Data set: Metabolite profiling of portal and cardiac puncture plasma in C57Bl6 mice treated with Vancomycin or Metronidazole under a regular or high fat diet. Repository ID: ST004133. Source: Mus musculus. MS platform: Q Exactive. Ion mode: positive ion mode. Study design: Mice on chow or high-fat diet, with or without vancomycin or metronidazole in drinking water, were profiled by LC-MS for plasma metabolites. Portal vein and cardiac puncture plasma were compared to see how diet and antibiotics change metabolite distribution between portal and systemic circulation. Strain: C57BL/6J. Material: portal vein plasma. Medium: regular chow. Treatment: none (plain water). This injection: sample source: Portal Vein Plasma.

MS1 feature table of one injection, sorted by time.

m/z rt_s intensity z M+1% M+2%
146.092 447 1.4e6 1 5 -
630.442 448 3.6e5 - - -
411.054 448 3.7e5 - - -
343.067 448 1.0e6 1 13 -
321.085 449 1.0e6 - - -
299.104 449 2.5e6 1 13 -
173.077 449 6.5e5 - - -
118.086 449 1.8e6 - - -
175.070 449 2.8e5 - - -
628.426 449 2.8e5 1 43 -
145.108 449 1.5e6 1 8 -
262.066 449 4.6e5 - - -
780.543 450 2.3e5 - - -
141.000 450 2.3e5 - - -
102.127 451 3.1e6 - - -
104.106 451 2.4e6 - - -
178.992 451 4.2e5 - - -
216.921 451 3.4e5 - - -
423.734 451 3.1e5 2 48 -
379.246 451 4.7e5 2 40 -
569.971 451 2.9e5 - - -
606.445 451 2.2e5 1 37 -
433.997 451 7.9e5 1 11 -
366.010 451 7.8e5 1 10 -
501.984 451 5.8e5 1 13 -
242.924 451 2.6e5 - - -
283.124 451 2.6e5 - - -
102.127 452 3.0e6 - - -
421.256 452 1.1e6 2 43 -
222.147 452 3.8e5 1 17 -
200.974 452 2.6e5 - - -
505.070 452 2.5e5 - - -
369.096 452 1.5e6 1 11 -
261.143 452 5.9e5 1 14 -
437.083 452 3.4e5 1 18 -
119.089 452 2.6e6 1 2 -
230.036 452 1.9e6 1 7 -
301.109 452 1.1e6 1 9 -
580.430 452 9.2e5 1 39 9
602.412 452 5.3e5 - - -
73.084 452 3.1e5 - - -
440.169 452 2.4e5 1 27 -
306.073 453 1.2e6 1 9 -
377.146 453 7.0e5 1 14 -
309.159 453 5.6e5 1 13 -
786.593 453 2.3e5 - - -
123.055 453 2.2e5 - - -
80.131 453 3.7e6 1 5 -
141.065 453 1.2e6 1 6 -
171.103 453 3.2e5 1 15 -
758.562 453 3.1e5 1 43 -
572.366 453 3.0e5 1 43 -
151.096 453 2.6e5 - - -
102.127 453 3.3e6 - - -
238.086 453 5.0e5 1 15 -
125.129 453 4.8e5 - - -
130.086 454 7.6e5 - - -
578.414 454 3.1e5 1 38 -
118.122 455 2.6e6 1 8 -
658.304 455 4.2e5 1 34 12
470.157 455 3.7e5 1 22 -
216.984 455 5.3e5 - - -
606.291 455 2.4e5 1 49 -
614.336 455 2.3e5 1 44 -
187.021 455 2.2e5 - - -
118.122 455 3.0e6 1 7 -
590.318 455 3.0e6 1 34 9
402.169 455 1.4e6 1 16 -
148.096 455 6.8e5 1 8 -
195.002 455 6.1e5 - - -
300.902 455 3.4e5 - - -
102.127 456 3.5e6 - - -
173.020 456 1.3e6 - - -
171.148 456 1.5e6 - - -
570.351 456 8.2e5 1 37 -
98.984 456 2.1e5 - - -
232.916 456 9.8e5 - - -
124.937 456 5.2e5 - - -
737.385 456 2.2e5 1 54 -
89.550 456 2.2e5 - - -
260.184 456 9.9e5 1 16 -
262.905 456 9.7e5 - - -
548.369 457 4.0e5 1 34 -
183.974 457 2.7e5 - - -
171.148 457 1.5e6 - - -
245.074 457 9.6e5 - - -
574.381 457 6.1e5 1 37 -
284.887 457 3.2e5 - - -
552.400 457 3.7e6 1 33 6
102.127 457 3.6e6 1 7 -
132.101 457 1.8e6 1 6 -
143.153 457 5.2e5 - - -
195.122 457 4.5e5 - - -
130.122 457 2.9e5 - - -
88.112 457 2.6e5 - - -
547.355 458 1.5e6 1 13 -
167.153 458 4.2e5 - - -
566.318 458 1.2e6 1 31 -
139.122 459 3.1e5 - - -
162.075 459 1.5e6 1 8 -
104.070 459 3.2e5 - - -
128.106 459 2.3e5 - - -
396.162 459 3.8e5 1 18 -
106.086 459 2.4e5 - - -
401.259 459 3.8e5 2 42 -
572.366 459 3.7e5 1 35 -
560.365 459 3.2e5 1 34 -
590.354 459 2.3e5 1 37 -
171.148 460 1.2e6 - - -
248.890 460 2.9e5 - - -
538.384 460 2.6e6 1 29 5
550.384 460 2.1e6 1 31 -
158.921 460 1.5e6 - - -
180.903 460 1.2e6 - - -
242.924 460 8.7e5 1 5 8
443.270 460 6.3e5 2 47 -
174.937 460 3.5e5 - - -
510.353 460 2.9e5 1 29 -
196.877 460 1.6e6 - - -
576.339 460 7.4e5 - - -
106.950 460 7.4e5 - - -
588.339 460 5.7e5 1 29 -
264.863 460 3.7e5 - - -
453.734 460 3.4e5 - - -
189.051 460 3.1e5 - - -
258.898 461 1.8e6 1 3 14
280.837 461 5.0e5 - - -
480.342 461 2.6e5 - - -
198.875 461 2.2e5 - - -
176.893 461 3.6e5 - - -
233.077 461 3.6e5 1 7 -
364.798 461 3.3e5 - - -
174.895 461 2.4e6 - - -
426.819 461 5.0e5 - - -
342.858 461 4.3e5 - - -
212.851 461 3.0e6 - - -
214.849 461 6.7e5 - - -
296.811 461 5.7e5 - - -
380.772 461 4.2e5 - - -
510.780 461 3.7e5 - - -
580.276 461 3.5e5 1 35 -
577.342 461 2.5e5 - - -
464.199 462 4.5e5 2 31 -
594.741 462 2.3e5 - - -
442.793 462 1.5e6 1 8 -
126.920 462 3.4e5 - - -
190.911 462 3.3e6 - - -
358.832 462 1.7e6 1 5 28
294.841 462 7.2e5 - - -
376.804 462 6.5e5 - - -
610.713 462 3.8e5 - - -
546.724 462 2.6e5 - - -
458.767 463 2.7e6 1 6 40
542.729 463 1.9e6 1 9 51
374.806 463 1.6e6 - - -
526.755 463 1.1e6 1 7 46
690.251 463 6.3e5 1 35 17
626.687 463 6.2e5 - - -
192.909 463 4.3e5 - - -
710.648 463 3.8e5 - - -
628.686 463 3.4e5 - - -
712.646 463 3.1e5 - - -
210.881 463 3.1e5 - - -
774.211 463 2.5e5 - - -
612.711 463 2.3e5 - - -
252.044 463 9.2e5 1 14 -
560.290 463 6.5e5 1 35 -
444.791 463 5.2e5 - - -
79.989 463 3.7e5 - - -
798.230 463 2.3e5 - - -
696.672 463 2.3e5 - - -
778.634 463 2.3e5 - - -
548.369 463 5.0e5 1 35 -
586.325 463 3.6e5 1 40 -
694.673 463 3.1e5 - - -
462.764 463 2.4e5 - - -
120.065 463 3.2e6 - - -
730.244 463 1.4e6 1 33 35
642.252 463 1.2e6 1 30 14
631.313 463 3.4e5 - - -
254.159 463 2.4e5 - - -
726.212 464 3.8e5 - - -
130.086 464 3.5e5 - - -
447.858 464 2.3e5 - - -
565.325 464 1.0e6 - - -
630.309 464 1.0e6 - - -
122.929 464 2.3e5 - - -
279.937 464 7.6e5 - - -
363.897 464 5.9e5 - - -
714.269 464 5.5e5 - - -
131.090 464 2.6e5 - - -
86.096 465 1.1e6 - - -
261.926 465 8.5e5 - - -
666.252 465 5.0e5 1 49 -
345.887 465 3.5e5 - - -
263.963 465 3.4e5 - - -
368.065 465 2.8e5 - - -
618.252 465 7.4e5 1 31 -
130.086 465 6.5e5 - - -
184.072 465 4.2e5 - - -
